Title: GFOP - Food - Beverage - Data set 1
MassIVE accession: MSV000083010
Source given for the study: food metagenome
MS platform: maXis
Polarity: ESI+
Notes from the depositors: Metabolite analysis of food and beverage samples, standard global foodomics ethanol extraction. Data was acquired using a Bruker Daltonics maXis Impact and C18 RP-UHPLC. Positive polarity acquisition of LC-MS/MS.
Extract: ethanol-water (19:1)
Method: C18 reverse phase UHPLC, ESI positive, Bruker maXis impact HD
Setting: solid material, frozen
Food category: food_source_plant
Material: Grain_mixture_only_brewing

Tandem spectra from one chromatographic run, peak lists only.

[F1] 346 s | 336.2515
peak_mz;RA
317.2621;0.058
319.2748;0.211
320.2761;0.058
336.2514;1.000

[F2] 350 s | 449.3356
peak_mz;RA
133.0623;0.025
140.0702;0.020
152.0572;0.048
279.2296;0.021
337.2146;0.058
431.3416;0.017
447.3235;0.129
449.3354;1.000

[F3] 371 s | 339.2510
peak_mz;RA
337.2328;0.174
339.2504;1.000

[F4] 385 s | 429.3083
peak_mz;RA
119.0846;0.051
132.1066;0.052
165.0912;0.051
427.2920;0.258
429.3085;1.000

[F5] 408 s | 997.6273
peak_mz;RA
104.1068;0.059
184.0730;0.117
502.3299;0.029
520.3407;1.000
521.3429;0.279
522.3447;0.051

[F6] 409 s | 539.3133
peak_mz;RA
86.0969;0.034
104.1074;0.279
146.9819;0.155
184.0726;0.029
337.2063;0.028
337.2737;0.157
439.2236;0.034
473.1972;0.045
483.2486;1.000
484.2522;0.184
502.3298;0.046
539.3152;0.031

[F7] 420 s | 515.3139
peak_mz;RA
86.0973;0.033
104.1071;0.300
146.9816;0.158
184.0736;0.054
313.2736;0.203
314.2768;0.023
415.2216;0.027
459.2486;1.000
460.2529;0.166
478.3310;0.052
485.7760;0.029
515.3140;0.034

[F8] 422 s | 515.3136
peak_mz;RA
86.0962;0.045
104.1072;0.260
146.9817;0.162
184.0742;0.061
313.2747;0.227
314.2791;0.026
415.2220;0.024
459.2487;1.000
460.2521;0.141
513.3214;0.044

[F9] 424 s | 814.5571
peak_mz;RA
104.1071;0.118
459.2490;0.423
460.2517;0.094
518.3225;1.000
519.3258;0.272
520.3280;0.042

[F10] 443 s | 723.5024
peak_mz;RA
184.0724;0.053
277.2111;0.056
317.2111;0.072
430.2862;0.064
433.2326;0.151
721.4401;0.080
721.4839;0.273
723.5004;1.000

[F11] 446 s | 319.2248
peak_mz;RA
317.2131;0.051
319.2233;1.000

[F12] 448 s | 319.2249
peak_mz;RA
257.1075;0.037
319.2252;1.000
